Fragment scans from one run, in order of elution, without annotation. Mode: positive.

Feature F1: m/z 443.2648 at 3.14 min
strong (>30%): 323.226 443.260
medium (5-30%): 309.211 383.249 383.285

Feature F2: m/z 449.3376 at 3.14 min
strong (>30%): 59.063 449.337
medium (5-30%): 367.280
weak (<5%): 389.258

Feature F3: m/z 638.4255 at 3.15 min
strong (>30%): 638.426
medium (5-30%): 59.064
weak (<5%): 294.199 526.187 564.242 581.242 582.245 585.491 603.393 603.466 620.314 621.303 621.327 621.496

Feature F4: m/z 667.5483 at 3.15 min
strong (>30%): 309.210 323.226 607.495
medium (5-30%): 383.246
weak (<5%): 341.238

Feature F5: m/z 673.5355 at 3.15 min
strong (>30%): 329.243 673.533
medium (5-30%): 367.281
weak (<5%): 389.264

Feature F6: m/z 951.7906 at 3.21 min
strong (>30%): 667.514 951.786
medium (5-30%): 607.497 891.765
weak (<5%): 323.224

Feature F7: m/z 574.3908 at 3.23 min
strong (>30%): 574.383
medium (5-30%): 515.310 557.455
weak (<5%): 88.114 104.109 277.215 369.339 445.220 530.203 539.443 556.440 572.556

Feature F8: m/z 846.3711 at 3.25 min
strong (>30%): 829.344 846.373
medium (5-30%): 279.123 551.233 695.269

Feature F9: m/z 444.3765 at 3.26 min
strong (>30%): 59.063 444.380
medium (5-30%): 324.230 381.375 427.306
weak (<5%): 88.112 185.118 310.218 315.186 323.222 363.363 384.264 384.305 395.318 399.254 409.326 409.371 426.393 427.231 427.335 427.378

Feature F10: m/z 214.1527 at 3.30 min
strong (>30%): 113.035 127.086 197.132 214.154
medium (5-30%): 85.041 155.082 197.152
weak (<5%): 70.069 88.113 101.107 127.027 128.090 130.092 158.021 172.983 179.133 184.104 196.001

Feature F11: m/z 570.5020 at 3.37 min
strong (>30%): 489.469 499.449 517.464 535.472 553.486
medium (5-30%): 119.088 133.090 177.110 363.363 377.342 385.212 419.282 471.459 481.439 553.356 553.450
weak (<5%): 255.234 371.222 391.362 419.383

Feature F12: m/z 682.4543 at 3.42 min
strong (>30%): 531.278 637.318 665.343
medium (5-30%): 113.099 119.087 133.060 133.068 219.170 237.161 279.124 369.341 411.175 525.196 531.251 553.416 609.386 619.424 622.472 637.280 637.351
weak (<5%): 59.063 88.115

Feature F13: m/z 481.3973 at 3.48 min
strong (>30%): 88.113 464.402 481.401
medium (5-30%): 89.116 413.265 446.373
weak (<5%): 59.067 89.063 90.120 133.082 323.233 394.229 418.366 421.294 437.285 463.401 464.366

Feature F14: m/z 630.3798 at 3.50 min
strong (>30%): 531.274 630.378
medium (5-30%): 100.114 119.085 397.197
weak (<5%): 240.137 240.171 307.113 411.174 413.266 447.118 570.400 613.379

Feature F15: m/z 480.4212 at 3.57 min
strong (>30%): 88.113 89.116
medium (5-30%): 463.400
weak (<5%): 90.120

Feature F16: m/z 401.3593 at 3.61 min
strong (>30%): 109.101 365.341 383.346
medium (5-30%): 88.114 127.112 177.128
weak (<5%): 67.056

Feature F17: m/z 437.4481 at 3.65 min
strong (>30%): 88.114 149.023 150.027 392.288 437.447
medium (5-30%): 167.040 168.037 261.157 279.163 280.166 350.216 350.338 391.296 396.294 419.270 419.349 419.378 420.240 420.365 420.386
weak (<5%): 57.082 256.969

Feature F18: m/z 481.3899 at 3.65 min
strong (>30%): 88.113 327.290 421.272 481.395
medium (5-30%): 89.117 113.000 169.027 277.084 377.236 413.271 463.323
weak (<5%): 394.277 423.334

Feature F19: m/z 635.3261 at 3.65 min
strong (>30%): 635.327
medium (5-30%): 219.175 467.136 523.201 579.263
weak (<5%): 163.110 223.052 241.196 271.203 279.115 335.173 361.097 411.074 575.350 594.153

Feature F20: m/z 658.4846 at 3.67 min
strong (>30%): 658.489
medium (5-30%): 177.091
weak (<5%): 133.063 459.259 598.397 598.418

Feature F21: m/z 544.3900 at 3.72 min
strong (>30%): 544.392
medium (5-30%): 88.113 413.266
weak (<5%): 135.079 154.096 154.124 167.994 173.101 224.019 227.005 227.083 255.233 491.440 497.296 509.337 509.399 526.126 527.347 527.371 527.468

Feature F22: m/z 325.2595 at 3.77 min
strong (>30%): 88.113 208.166
medium (5-30%): 84.081 85.043 127.080 163.151 180.180 181.055 196.141 205.010 223.103 224.136 226.180 238.156 239.154 242.178 242.192 266.151 283.142 283.173 290.251 308.256

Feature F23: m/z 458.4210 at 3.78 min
strong (>30%): 88.114 398.297 458.415
medium (5-30%): 285.168 441.321
weak (<5%): 315.181

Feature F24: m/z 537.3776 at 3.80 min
strong (>30%): 385.294 403.304
medium (5-30%): 59.064 129.051 147.065 263.133 403.319 519.353 519.491
weak (<5%): 221.082 222.048 474.408 475.331 477.206

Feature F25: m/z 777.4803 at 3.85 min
strong (>30%): 219.174 648.327 777.481
medium (5-30%): 179.106 217.158 468.213 524.276 592.267 630.323 686.383 704.389 742.441
weak (<5%): 163.111 306.106 346.176 470.225 536.202 760.456

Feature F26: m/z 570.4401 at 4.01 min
strong (>30%): 177.092 570.436
medium (5-30%): 371.210 489.462 517.462 553.483
weak (<5%): 133.064 255.230 385.205 499.459 507.484 535.480

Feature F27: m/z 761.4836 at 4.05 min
strong (>30%): 219.174 761.484
medium (5-30%): 744.454
weak (<5%): 179.106 688.397

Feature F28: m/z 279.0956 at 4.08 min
strong (>30%): 88.113 98.976 149.024 158.997 201.046 279.093
medium (5-30%): 159.033 205.087 219.019 219.055 219.091
weak (<5%): 121.029 173.052

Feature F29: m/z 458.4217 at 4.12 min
strong (>30%): 88.114 458.421
medium (5-30%): 398.295

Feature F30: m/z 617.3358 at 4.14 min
strong (>30%): 244.998 355.110 451.164 507.230 617.342
medium (5-30%): 199.034 227.086 227.150 319.188 319.229 321.251 413.277 469.299 544.174 558.160 561.268 599.437 600.368 600.519
weak (<5%): 59.064 497.300 581.154

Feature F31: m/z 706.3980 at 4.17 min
strong (>30%): 706.397
medium (5-30%): 88.113
weak (<5%): 413.268 621.394 646.458

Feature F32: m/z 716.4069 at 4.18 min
strong (>30%): 565.297 699.373
medium (5-30%): 119.085 184.074 285.167 325.329 431.232 563.282 563.303 573.409 629.406 699.542
weak (<5%): 133.091 177.116 443.261 497.200 699.465 699.521 707.923

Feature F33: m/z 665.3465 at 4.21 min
strong (>30%): 665.347
medium (5-30%): 119.085 133.064 235.149 237.164 279.123 307.119 411.181 429.191 441.195 545.259 603.439
weak (<5%): 195.117 249.124 259.106 369.228 413.196 531.268 605.422 620.292 647.342 663.226

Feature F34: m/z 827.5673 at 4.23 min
strong (>30%): 827.569
medium (5-30%): 436.342 437.194 437.344 767.462
weak (<5%): 100.112 149.024 184.073 279.157 304.026 391.294 392.286 413.274 437.441 478.393 664.357 669.487 669.503 796.441 809.435

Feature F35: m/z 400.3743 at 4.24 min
strong (>30%): 88.114 116.108 325.310
medium (5-30%): 98.100 121.067 271.156 300.166 383.286 383.362
weak (<5%): 199.070 200.083 311.298 382.358

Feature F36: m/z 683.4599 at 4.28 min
strong (>30%): 532.278 666.353
medium (5-30%): 88.111 119.086 133.064 134.070 237.160 279.121 293.210 307.120 308.118 413.268 441.194 531.280 546.242 620.402 623.319 642.298
weak (<5%): 411.185 413.201 429.183 545.240

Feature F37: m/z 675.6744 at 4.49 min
strong (>30%): 184.073 338.342 675.673
medium (5-30%): 185.076 186.077 303.302 321.315 615.445

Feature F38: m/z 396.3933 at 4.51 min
strong (>30%): 59.063 396.390
medium (5-30%): 84.083 88.116 241.165 351.344 379.366

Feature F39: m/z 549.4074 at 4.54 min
strong (>30%): 549.408
medium (5-30%): 133.100 317.105 489.250
weak (<5%): 119.084 145.098 171.113 173.131 187.144 209.136 223.147 273.115 283.207 321.034 349.250 377.097 377.134 403.309 427.290 467.248 469.339 493.339

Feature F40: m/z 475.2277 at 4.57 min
strong (>30%): 419.164 475.227
medium (5-30%): 147.020 363.104 417.156 418.162

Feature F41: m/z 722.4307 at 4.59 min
strong (>30%): 102.129 722.427
medium (5-30%): 621.308

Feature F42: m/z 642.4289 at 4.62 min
strong (>30%): 625.323
medium (5-30%): 512.195 513.197 569.262
weak (<5%): 568.258 624.320

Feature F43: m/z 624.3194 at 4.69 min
strong (>30%): 624.318
medium (5-30%): 511.190 512.193 568.255
weak (<5%): 223.050 224.054 225.058 272.209 273.212 279.115 280.118 281.121 336.180 337.184 338.185 399.065 435.160 454.128 455.127 456.132 510.187 567.255

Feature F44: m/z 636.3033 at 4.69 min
strong (>30%): 619.296 621.308
medium (5-30%): 509.186 565.241 619.329
weak (<5%): 335.180 509.309 589.281 601.479

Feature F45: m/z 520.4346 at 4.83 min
strong (>30%): 102.129 520.434
medium (5-30%): 88.114 413.269 414.272 503.306
weak (<5%): 184.072 414.258 503.414

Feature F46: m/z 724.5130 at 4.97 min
strong (>30%): 683.234
medium (5-30%): 88.115 102.129 103.133 184.072 413.268 441.213 514.453 541.418 625.415 638.466 639.440 665.489 667.194 697.510 697.537 698.513 707.406 707.515 709.512
weak (<5%): 541.485 665.461

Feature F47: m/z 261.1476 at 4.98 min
strong (>30%): 98.977 99.977 141.009
medium (5-30%): 88.112 140.003 158.996 159.029 159.992 160.038 174.117 191.091 201.066 243.151

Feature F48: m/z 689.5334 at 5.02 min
strong (>30%): 681.555 689.538
medium (5-30%): 184.075 498.487 514.458 622.470 622.498 638.452 682.561
weak (<5%): 184.090 185.076 623.493 672.412 679.580

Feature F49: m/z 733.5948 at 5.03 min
strong (>30%): 675.542
medium (5-30%): 184.073 733.594

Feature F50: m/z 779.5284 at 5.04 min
strong (>30%): 697.521 779.525
medium (5-30%): 514.456 638.451

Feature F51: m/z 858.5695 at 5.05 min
strong (>30%): 858.572
medium (5-30%): 800.582
weak (<5%): 59.063 184.074 675.540 695.024 697.524 698.516 698.540 699.542 773.516 782.544 796.488 796.507 798.458 798.491 798.510 840.586

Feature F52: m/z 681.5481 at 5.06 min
strong (>30%): 622.476 681.551
medium (5-30%): 498.483 621.310
weak (<5%): 468.482 474.463 509.181 565.244

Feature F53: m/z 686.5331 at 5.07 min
strong (>30%): 184.072 638.454 675.542
medium (5-30%): 514.461 686.526
weak (<5%): 676.544

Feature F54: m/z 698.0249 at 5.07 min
strong (>30%): 514.458 515.462 638.450 639.456
medium (5-30%): 698.027

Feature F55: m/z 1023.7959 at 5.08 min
strong (>30%): 675.546 697.521 1005.654 1023.792
medium (5-30%): 184.073 514.452 518.487 519.498 537.503 638.448 676.546 681.552 698.527 843.578 858.578 861.570 1005.616
weak (<5%): 501.494

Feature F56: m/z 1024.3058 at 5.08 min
strong (>30%): 675.545 676.552 697.527 698.527 1024.296
medium (5-30%): 184.072 638.434 638.463 697.493 698.553 1006.672

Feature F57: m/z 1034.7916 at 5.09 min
strong (>30%): 697.523 1034.790
medium (5-30%): 638.450 643.297 644.294 698.522
weak (<5%): 413.266

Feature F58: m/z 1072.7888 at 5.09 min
strong (>30%): 697.513 1072.780
medium (5-30%): 514.466 622.311 623.327 638.452 639.451 682.551 698.520 747.536 756.480 822.508 856.555 952.541 1012.610
weak (<5%): 680.391 1054.826

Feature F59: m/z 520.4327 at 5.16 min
strong (>30%): 88.113 520.437
medium (5-30%): 184.076 351.292 369.301 503.307 503.346 503.377
weak (<5%): 102.130 129.103 133.079 239.141 437.277

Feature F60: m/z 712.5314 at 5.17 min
strong (>30%): 184.073 664.466 701.557 712.533
medium (5-30%): 540.477

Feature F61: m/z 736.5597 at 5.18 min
strong (>30%): 678.505 736.557
medium (5-30%): 184.073 540.474
weak (<5%): 664.455 702.577

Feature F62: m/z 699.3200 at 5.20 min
strong (>30%): 184.073 540.465 639.151 640.458 682.389 697.533
medium (5-30%): 514.470 516.502 638.456 675.518 675.549 682.530
weak (<5%): 146.978

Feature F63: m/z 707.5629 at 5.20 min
strong (>30%): 707.565
medium (5-30%): 524.503 648.492
weak (<5%): 494.491 500.481 518.499

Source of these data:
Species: Homo sapiens
Run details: material: plasma; treatment: peak exercise; method: reversed-phase LC-MS, positive mode, QTOF; clinical group: healthy control
Project: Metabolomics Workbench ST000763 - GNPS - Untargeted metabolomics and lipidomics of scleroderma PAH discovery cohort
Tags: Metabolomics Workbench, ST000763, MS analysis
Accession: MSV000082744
